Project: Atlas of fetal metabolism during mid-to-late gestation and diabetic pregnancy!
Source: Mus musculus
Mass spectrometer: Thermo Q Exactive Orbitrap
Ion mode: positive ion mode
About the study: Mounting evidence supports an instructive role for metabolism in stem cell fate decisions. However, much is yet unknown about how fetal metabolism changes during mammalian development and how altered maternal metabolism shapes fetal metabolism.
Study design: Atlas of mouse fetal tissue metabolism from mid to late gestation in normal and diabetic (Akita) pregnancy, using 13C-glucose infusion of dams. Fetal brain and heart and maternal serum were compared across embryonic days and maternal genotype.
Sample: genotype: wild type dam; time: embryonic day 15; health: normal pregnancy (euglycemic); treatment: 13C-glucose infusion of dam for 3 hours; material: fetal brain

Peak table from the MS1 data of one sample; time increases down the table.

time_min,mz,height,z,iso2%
8.32,513.098,1.9e4,-,-
8.32,150.086,1.8e4,-,-
8.38,431.071,1.3e5,-,-
8.38,700.147,9.6e4,-,-
8.38,359.095,8.0e4,-,-
8.38,360.149,7.4e4,-,-
8.38,252.143,6.1e4,-,-
8.38,406.037,6.1e4,-,-
8.38,310.112,5.2e4,-,-
8.38,387.065,3.9e4,-,-
8.38,241.030,3.3e4,-,-
8.38,237.195,2.9e4,-,-
8.38,340.026,2.5e4,-,-
8.38,288.118,2.1e4,-,-
8.43,172.071,1.8e5,-,-
8.43,384.055,1.7e5,1,-
8.43,325.042,1.5e5,-,-
8.43,445.059,1.3e5,-,-
8.43,205.081,1.2e5,-,-
8.43,216.013,6.8e4,-,-
8.43,263.049,6.6e4,-,-
8.43,264.046,5.2e4,-,-
8.43,442.184,4.4e4,-,-
8.43,606.142,3.9e4,-,-
8.43,332.155,3.7e4,-,-
8.43,760.581,3.2e4,-,-
8.43,732.551,2.9e4,-,-
8.43,280.102,2.5e4,-,-
8.43,208.190,1.7e4,-,-
8.43,185.117,1.6e4,-,-
8.43,198.123,1.5e4,-,-
8.43,212.340,1.4e4,-,-
8.43,141.091,1.3e4,-,-
8.48,213.039,1.8e5,-,-
8.48,184.005,1.5e5,-,-
8.48,290.019,1.1e5,-,-
8.48,519.125,8.9e4,-,-
8.48,315.105,7.5e4,-,-
8.48,260.052,6.1e4,-,-
8.48,630.069,5.8e4,-,-
